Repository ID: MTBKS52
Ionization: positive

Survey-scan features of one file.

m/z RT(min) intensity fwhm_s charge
323.112 4.67 8.3e1 2 -
520.159 4.67 6.6e1 4 1
147.044 4.72 1.8e2 3 1
463.093 4.74 2.9e2 3 -
449.080 4.75 1.5e2 3 -
321.048 4.81 8.3e1 3 -
801.150 4.86 6.4e3 3 1
823.132 4.86 1.5e2 4 -
855.062 4.86 7.9e1 3 1
147.045 4.87 5.9e1 5 -
741.137 4.88 1.4e3 4 1
177.053 4.89 6.2e1 4 -
771.143 4.90 6.8e3 3 1
793.121 4.90 1.7e2 4 1
655.132 4.93 1.8e2 4 1
182.188 5.00 6.0e1 4 -
158.962 5.05 9.9e1 45 -
639.140 5.06 4.1e2 4 -
577.107 5.12 2.4e2 5 -
625.123 5.13 2.5e2 4 1
741.139 5.14 1.5e2 4 -
801.154 5.17 1.1e2 2 -
771.147 5.18 1.9e2 4 1
130.970 5.18 6.2e1 11 -
353.066 5.25 1.2e2 5 1
859.115 5.28 7.1e2 3 1
891.104 5.28 5.7e1 2 -
829.106 5.30 1.2e2 4 1
1038.062 5.31 7.4e1 4 -
493.091 5.32 3.1e3 4 1
985.171 5.32 3.4e2 3 1
492.091 5.32 6.6e1 5 -
214.174 5.34 2.2e2 3 1
463.090 5.34 1.5e2 4 -
845.133 5.34 8.9e1 5 1
128.952 5.40 5.6e1 13 -
130.968 5.43 6.1e1 17 -
744.152 5.51 7.0e1 4 -
831.157 5.52 1.6e2 4 1
493.099 5.53 2.0e2 5 1
689.149 5.55 4.1e2 4 1
719.156 5.55 8.9e1 3 -
689.145 5.56 3.4e2 5 1
659.143 5.66 1.2e2 4 -
719.157 5.66 6.4e1 4 -
660.137 5.66 5.7e1 4 -
801.147 5.68 8.8e1 5 1
689.148 5.73 5.2e2 4 1
130.970 5.75 5.8e1 12 -
111.022 6.20 6.5e1 67 -
342.292 6.23 8.1e1 5 1
130.971 6.25 6.7e1 8 -
130.969 6.31 7.0e1 28 -
113.968 6.57 6.0e1 4 -
113.968 6.66 7.1e1 123 -
128.954 6.76 6.0e1 44 -
158.961 6.83 1.3e2 109 -
113.968 7.01 5.9e1 14 -
158.961 7.03 1.3e2 17 -
331.064 7.13 2.3e2 7 -
527.113 7.13 1.6e2 8 -
275.188 7.15 3.3e2 7 1
351.195 7.15 3.1e2 6 -
293.197 7.15 2.0e2 7 1
352.204 7.15 7.8e1 6 -
528.126 7.15 6.1e1 4 -
710.306 7.16 1.0e2 5 1
195.134 7.17 8.0e1 7 -
843.164 7.17 7.3e1 6 -
383.127 7.17 5.8e1 6 -
364.115 7.20 1.1e2 6 -
130.971 7.26 6.5e1 18 -
527.112 7.33 1.0e2 6 1
128.955 7.35 5.9e1 11 -
158.961 7.39 1.2e2 27 -
195.135 7.59 1.2e2 7 -
353.210 7.60 2.4e2 8 1
295.213 7.60 1.6e2 7 -
715.337 7.61 6.1e1 7 1
366.125 7.62 5.9e1 7 1
277.204 7.63 1.1e2 9 -
714.341 7.64 8.9e1 7 -
307.073 7.64 6.2e1 8 -
279.081 7.69 6.6e1 6 -
238.056 7.70 7.0e1 5 -
179.140 7.72 1.9e2 7 1
161.131 7.72 1.5e2 8 -
482.201 7.72 6.6e1 7 1
269.076 7.73 6.3e1 4 -
238.059 7.74 8.0e1 8 -
128.954 7.79 5.7e1 23 -
128.955 7.91 5.8e1 4 -
128.953 7.97 5.7e1 25 -
549.259 7.98 6.6e1 9 -
130.969 8.15 6.4e1 38 -
113.968 8.27 7.2e1 153 -
130.966 8.40 5.8e1 8 -
130.970 8.48 5.7e1 17 -
158.963 8.49 1.2e2 5 -
158.961 8.67 1.2e2 161 1
